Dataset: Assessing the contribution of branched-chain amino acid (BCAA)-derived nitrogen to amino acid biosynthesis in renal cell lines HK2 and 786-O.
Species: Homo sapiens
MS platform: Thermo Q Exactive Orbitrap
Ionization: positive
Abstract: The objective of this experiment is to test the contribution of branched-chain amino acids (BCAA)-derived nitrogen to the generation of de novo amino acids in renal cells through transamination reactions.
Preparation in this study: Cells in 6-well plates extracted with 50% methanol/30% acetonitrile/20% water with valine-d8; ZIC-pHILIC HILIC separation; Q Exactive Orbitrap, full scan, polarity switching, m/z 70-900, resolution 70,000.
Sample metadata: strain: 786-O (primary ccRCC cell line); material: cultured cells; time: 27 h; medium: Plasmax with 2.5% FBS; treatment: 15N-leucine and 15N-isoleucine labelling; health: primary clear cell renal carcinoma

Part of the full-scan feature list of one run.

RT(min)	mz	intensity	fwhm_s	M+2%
8.93	104.070	1.1e7	18	-
8.93	171.112	9.2e6	117	-
8.93	194.084	8.6e6	39	4
8.93	190.107	4.6e6	116	-
8.93	101.071	1.6e6	5	-
8.93	141.113	1.5e6	95	-
8.93	111.116	1.3e6	75	-
8.98	148.003	1.7e6	21	-
9.00	128.017	2.1e6	18	-
9.00	251.036	1.6e6	14	9
9.02	126.021	4.5e7	18	-
9.02	167.048	3.6e6	18	6
9.06	101.071	1.6e6	12	-
9.08	349.116	1.3e6	27	-
9.10	106.086	2.2e6	19	-
9.21	132.065	1.6e7	9	-
9.28	132.076	5.2e8	5	-
9.28	133.073	5.8e6	8	-
9.30	90.055	1.7e7	9	-
9.32	132.076	1.5e9	4	-
9.32	156.076	3.4e7	13	-
9.32	100.112	2.2e6	32	-
9.32	178.058	1.1e6	11	-
9.34	83.060	2.7e6	66	-
9.34	91.052	1.9e6	15	-
9.38	90.055	2.4e7	11	-
9.40	132.060	7.8e6	16	-
9.40	132.118	5.8e6	19	-
9.40	132.068	3.8e6	25	-
9.40	343.163	3.4e6	28	-
9.40	132.033	3.1e6	6	-
9.40	154.058	2.9e6	16	-
9.40	124.086	2.0e6	94	-
9.42	134.080	9.9e6	21	-
9.42	132.094	5.3e6	19	-
9.42	132.057	2.8e6	10	-
9.42	136.047	1.5e6	20	-
9.45	263.145	2.3e7	14	-
9.45	132.072	1.8e7	23	-
9.45	114.066	7.6e6	21	-
9.47	132.061	1.3e7	14	-
9.47	132.092	9.6e6	23	-
9.47	132.084	4.2e6	19	-
9.47	104.107	3.7e6	9	-
9.47	285.127	1.8e6	13	-
9.47	416.196	1.3e6	11	-
9.51	132.076	2.4e9	11	-
9.51	90.055	2.0e7	9	-
9.53	133.073	2.6e7	19	-
9.53	325.152	1.8e6	21	-
9.55	132.065	3.7e6	14	-
9.55	542.229	2.6e6	13	-
9.57	389.178	1.7e7	16	2
9.57	104.107	7.1e6	6	-
9.57	132.090	6.0e6	9	-
9.57	284.105	5.6e6	19	-
9.57	411.160	3.9e6	16	-
9.57	622.246	1.2e6	17	-
9.57	290.133	1.2e6	15	-
9.59	90.055	1.3e7	6	-
9.59	132.063	7.0e6	6	-
9.59	668.261	3.2e6	11	-
9.59	132.049	1.6e6	10	-
9.59	132.101	1.5e6	6	-
9.61	362.082	9.7e6	20	-
9.61	132.088	3.8e6	24	-
9.61	262.101	3.7e6	15	-
9.61	184.073	1.7e6	20	-
9.63	258.109	7.1e8	17	1
9.63	537.193	3.2e7	14	5
9.63	281.094	4.1e6	19	-
9.63	515.211	3.0e6	14	-
9.63	361.086	2.5e6	20	-
9.63	283.109	1.5e6	15	-
9.65	259.106	2.3e6	16	-
9.65	162.112	1.6e6	7	-
9.67	258.152	2.7e6	20	-
9.67	101.071	2.1e6	45	-
9.67	258.091	2.0e6	15	-
9.67	336.086	1.8e6	16	-
9.67	258.063	1.4e6	15	-
9.70	133.080	4.7e7	5	-
9.70	133.073	1.6e7	11	-
9.70	129.066	2.1e6	15	-
9.72	280.091	4.5e7	20	-
9.72	104.070	6.3e6	9	-
9.72	491.178	4.6e6	15	-
9.72	114.127	1.1e6	28	-
9.74	296.064	2.1e6	21	-
9.74	110.027	1.1e6	15	-
9.76	110.071	5.7e6	8	-
9.84	104.070	7.8e6	20	-
9.86	156.076	5.2e7	30	1
9.89	110.071	7.0e6	13	-
9.91	111.066	1.4e6	26	-
9.91	132.092	1.3e6	5	-
9.93	162.112	1.1e7	4	-
9.93	116.070	3.5e6	4	-
9.93	178.058	1.5e6	35	-
9.93	349.116	1.4e6	49	-
9.95	100.112	2.6e6	26	-
9.99	101.071	3.0e6	5	-
10.01	133.073	3.1e6	11	-
10.01	147.070	1.1e6	13	-
10.03	171.076	8.4e6	16	-
10.03	148.073	1.3e6	15	-
10.05	131.053	6.5e6	15	-
10.05	101.071	3.1e6	9	-
10.07	147.076	1.6e8	16	1
10.07	130.049	1.1e8	16	1
10.07	169.058	1.1e7	15	-
10.07	148.079	9.1e6	16	-
10.07	84.044	4.0e6	11	-
10.07	151.047	1.1e6	15	-
10.14	133.060	1.9e6	14	-
10.14	216.066	1.2e6	19	-
10.16	100.112	2.7e6	13	-
10.16	83.060	2.1e6	10	-
10.24	104.070	1.6e7	11	-
10.24	87.044	1.3e6	6	-
10.28	111.066	1.6e6	15	-
10.30	90.055	9.1e6	10	-
10.35	100.112	2.6e6	21	-
10.37	146.980	4.8e6	46	-
10.37	86.060	2.1e6	19	-
10.37	139.017	1.2e6	51	-
10.37	233.914	1.1e6	59	-
10.39	445.163	1.2e6	6	-
10.41	234.076	1.5e7	10	4
10.41	110.071	3.3e6	13	-
10.41	250.050	2.1e6	9	9
10.43	84.044	2.5e6	10	-
10.45	190.107	4.5e6	249	-
10.45	170.057	2.6e6	41	-
10.45	541.159	1.4e6	10	11
10.47	519.177	3.6e6	11	12
10.47	118.086	3.2e6	14	-
10.47	150.060	2.9e6	5	-
10.49	330.072	2.0e7	15	-
10.49	179.048	2.8e6	14	-
10.49	233.058	1.1e6	14	-
10.51	308.090	2.2e8	14	-
10.51	309.086	5.7e7	14	4
10.51	310.086	7.3e6	12	5
10.51	103.052	4.1e6	5	-
10.51	85.041	2.4e6	5	-
10.51	346.046	1.8e6	15	-
10.51	106.049	1.6e6	14	-
10.51	637.154	1.3e6	9	25
10.53	331.068	5.5e6	15	-
10.53	148.052	2.4e6	15	-
10.53	131.033	1.2e6	6	-
10.55	83.060	2.0e6	31	-
10.55	148.079	1.5e6	19	-
10.57	148.055	3.2e6	14	-
10.57	148.066	3.1e6	15	17
10.57	359.147	1.2e6	19	-
10.59	130.049	1.2e8	15	2
10.59	131.046	3.5e7	15	1
10.59	85.041	3.9e6	7	-
10.59	172.073	2.4e6	16	-
10.61	148.060	4.9e8	15	2
10.61	149.057	1.4e8	15	1
10.61	102.055	2.0e7	15	2
10.61	84.044	1.3e7	15	-
10.61	171.076	8.0e6	17	2
10.61	103.052	5.7e6	10	-
10.64	131.033	1.7e6	10	-
10.66	148.065	2.3e6	15	23
10.66	149.051	1.2e6	15	-
10.68	148.042	1.6e6	9	-
10.70	332.560	1.2e7	14	-
10.70	542.066	1.2e6	11	-
10.72	664.113	2.0e7	14	10
10.72	123.055	4.1e6	25	-
10.72	131.053	3.8e6	6	-
10.74	216.062	1.8e7	11	1
10.76	212.094	1.1e8	40	5
10.76	194.084	1.1e7	50	-
10.76	238.044	3.8e6	11	-
10.76	427.149	1.9e6	11	-
10.76	473.118	1.9e6	11	-
10.76	198.052	1.1e6	11	-
10.78	104.070	1.2e7	13	-
10.78	361.181	2.3e6	11	-
10.78	227.113	2.1e6	10	-
10.87	100.112	2.8e6	5	-
10.93	134.044	1.2e7	13	1
10.95	176.102	6.3e7	11	1
10.95	159.076	3.6e7	11	1
10.95	135.041	3.5e6	11	1
10.95	160.079	2.3e6	11	43
10.95	113.070	2.1e6	11	-
10.97	198.084	1.4e7	14	1
10.97	214.058	1.8e6	13	-
11.12	146.980	3.8e6	47	-
11.12	83.060	1.6e6	10	-
11.25	100.112	1.5e7	6	-
11.27	184.073	1.6e8	28	1
11.27	262.049	6.4e6	27	4
11.27	206.054	6.0e6	28	-
11.27	123.055	1.8e6	39	-
11.27	111.116	1.4e6	70	-
11.27	445.163	1.4e6	21	-
11.29	250.050	3.0e6	45	8
11.29	83.060	1.6e6	25	-
11.31	100.112	2.1e7	4	-
11.37	101.115	1.9e6	16	-
11.39	100.112	2.3e7	15	-
11.52	489.113	1.5e6	11	-
11.52	111.116	1.4e6	18	-
11.52	244.078	1.3e6	17	-
11.52	101.071	1.2e6	9	-
11.54	234.076	2.5e7	44	5
11.54	203.052	2.8e6	15	-
11.54	216.066	2.2e6	39	5
11.56	399.143	1.5e7	19	-
11.56	400.140	4.0e6	19	6
11.58	161.128	3.2e6	17	-
11.60	183.110	6.3e6	13	-
11.60	124.086	1.3e6	155	-
11.62	132.076	5.5e6	5	-
11.62	608.086	4.5e6	11	8
11.62	204.086	1.9e6	13	-
11.62	258.109	1.4e6	5	-
11.62	625.113	1.1e6	11	9
11.67	83.060	1.5e6	5	-
11.71	101.071	1.4e6	136	-
11.73	111.116	1.7e6	11	-
11.79	104.107	8.1e6	5	-
11.79	83.060	1.5e6	43	-
11.81	128.953	1.2e6	53	-
11.90	104.107	1.8e7	6	-
11.90	146.165	5.8e6	66	-
11.90	111.066	1.5e6	42	-
12.03	104.070	9.2e6	38	-
12.03	131.117	6.3e6	14	-
12.03	114.091	3.4e6	185	-
12.03	261.120	1.2e6	29	-
12.05	263.122	1.5e6	5	-
12.07	308.090	3.4e6	38	-
12.07	148.060	2.2e6	36	-
12.15	223.074	1.3e6	13	-
12.24	132.076	6.6e6	5	-
12.24	265.111	1.8e6	29	-
12.24	258.109	1.7e6	5	-
12.24	162.112	1.2e6	5	-
12.37	144.982	1.9e7	46	45
12.41	428.035	1.6e6	32	-
12.41	288.252	1.3e6	113	-
12.43	239.138	3.9e6	195	-
12.45	584.086	1.8e6	10	8
12.45	405.008	1.3e6	11	-
12.47	422.034	1.1e6	11	-
12.73	618.071	1.5e6	32	-
12.73	707.220	1.4e6	33	-
12.73	618.320	1.2e6	29	-
12.75	617.945	1.6e6	26	-
12.75	619.193	1.4e6	28	-
12.75	706.791	1.1e6	23	-
12.79	618.818	2.8e6	31	-
12.81	242.641	2.4e6	13	-
12.81	618.943	2.4e6	26	-
12.81	618.693	2.2e6	28	-
12.81	277.102	2.1e6	10	7
12.81	707.077	1.5e6	35	-
12.81	618.196	1.3e6	26	-
12.83	619.068	1.8e6	30	-
12.92	706.934	1.3e6	28	-
13.23	104.070	6.3e6	60	-
13.30	508.001	3.9e6	42	-
13.30	508.998	1.3e6	37	-
13.30	710.929	1.1e6	35	-
13.42	203.150	2.4e6	15	-
13.45	136.061	7.0e6	5	-
13.45	137.058	2.2e6	5	-
13.59	139.017	2.4e6	95	-
13.62	136.061	6.3e6	5	-
13.62	137.058	2.0e6	5	-
13.66	104.070	7.8e6	32	-
13.72	261.120	1.1e6	45	-
13.81	138.068	2.5e6	6	-
13.81	137.054	2.1e6	11	-
13.81	137.075	1.2e6	6	-
13.85	137.070	4.6e8	8	-
13.85	369.248	1.2e6	10	-
13.87	138.068	3.8e6	10	-
13.87	100.112	2.6e6	10	-
13.87	139.077	1.1e6	19	-
13.96	137.070	5.0e8	10	-
13.96	138.074	3.8e7	19	-
13.96	104.070	7.5e6	14	-
13.96	189.159	2.1e6	14	-
14.00	137.076	2.7e6	12	-
14.00	137.088	1.5e6	13	-
14.02	137.077	1.4e6	6	-
14.04	136.062	3.4e6	5	-
14.21	171.112	5.7e6	208	-
14.30	133.097	4.5e6	16	-
14.30	136.061	3.2e6	9	-
14.30	116.070	3.1e6	17	-
14.45	161.128	4.7e6	16	-
14.47	144.101	1.3e6	14	-
14.56	157.169	1.3e6	206	-
14.69	322.075	2.8e6	10	-
14.80	246.180	5.7e6	14	-
14.84	89.107	3.1e6	46	-
15.19	139.017	2.9e6	70	-
15.21	147.112	6.1e6	14	-
15.21	130.086	2.7e6	14	-
15.36	89.107	4.2e6	61	-
15.36	139.017	2.9e6	13	-
15.51	139.017	2.8e6	6	-
15.62	100.112	1.3e6	109	-
15.88	139.017	3.0e6	31	-
16.11	89.107	3.8e6	8	-
16.26	89.107	3.7e6	20	-
16.26	218.185	2.4e6	54	-
16.29	139.017	3.0e6	28	-
16.52	327.007	1.3e7	210	-
16.52	331.001	3.5e6	210	-
16.54	89.107	3.4e6	27	-
16.56	146.165	8.9e6	213	-
16.56	97.991	1.4e6	205	-
16.61	330.007	1.1e6	210	-
16.84	250.999	1.2e6	211	-
16.86	139.017	3.0e6	17	-
17.19	328.010	1.2e6	210	-
17.29	144.982	7.3e6	211	-
17.40	202.921	2.1e6	33	-
17.40	212.032	1.8e6	19	3
17.40	268.892	1.3e6	28	-
17.42	129.956	3.8e6	6	-
17.42	128.937	1.6e6	20	-
17.42	308.885	1.1e6	24	-
17.48	128.948	3.2e6	19	-
17.48	128.968	1.7e6	19	-
17.48	128.959	1.4e6	19	-
17.50	380.873	1.7e7	16	-
17.50	464.881	9.3e6	16	4
17.50	548.863	7.3e6	16	5
17.50	570.845	6.7e6	15	5
17.50	552.808	6.0e6	14	-
17.50	592.827	4.0e6	14	-
17.50	610.863	3.4e6	15	3
17.50	698.790	2.1e6	14	-
17.50	658.772	2.0e6	13	-
17.50	592.800	1.9e6	14	-
17.50	720.772	1.3e6	14	-
17.52	128.953	4.0e8	20	1
17.52	234.917	1.1e8	18	1
17.52	274.909	7.6e7	18	1
17.52	340.881	3.1e7	16	2
17.52	208.938	1.1e7	18	1
17.52	424.863	1.1e7	15	3
17.52	380.899	1.1e7	16	3
17.52	486.837	6.3e6	14	4
17.52	654.827	5.3e6	14	5
17.52	508.845	5.2e6	15	-
17.52	314.901	5.1e6	16	-
17.52	358.891	4.9e6	15	-
17.52	530.827	3.4e6	14	-
17.52	614.808	2.8e6	14	4
17.52	636.790	2.8e6	13	3
17.52	358.917	2.7e6	18	-
17.52	420.865	2.5e6	14	-
17.52	354.894	1.9e6	15	-
17.54	168.945	6.0e7	20	1
17.54	318.899	3.2e7	16	2
17.54	296.917	1.9e7	18	2
17.54	402.881	1.7e7	16	3
17.54	252.927	1.2e7	19	-
17.54	446.844	1.1e7	14	3
17.54	486.863	9.4e6	15	3
17.54	526.881	8.3e6	16	5
17.54	632.845	6.9e6	14	6
17.54	716.827	4.7e6	14	-
17.54	212.935	4.6e6	19	-
17.54	676.808	3.2e6	14	7
17.54	694.845	3.0e6	14	7
17.54	738.808	2.0e6	13	-
17.54	442.899	1.6e6	16	-
17.54	106.971	1.1e6	20	-
17.56	309.202	4.0e6	32	-
17.56	128.949	2.6e6	20	-
17.56	398.883	1.3e6	16	-
17.65	502.811	1.2e6	12	-
17.67	356.854	6.1e6	12	8
17.67	396.847	4.3e6	12	6
17.67	462.818	2.2e6	13	-
17.67	440.837	1.9e6	12	-
17.67	502.837	1.7e6	12	12
17.67	564.837	1.6e6	12	11
17.67	586.819	1.3e6	13	-
17.67	524.819	1.3e6	10	-
17.67	568.782	1.2e6	10	-
17.67	670.801	1.2e6	12	-
17.69	250.891	2.1e7	14	7
17.69	290.883	1.4e7	13	7
17.69	334.873	6.6e6	13	6
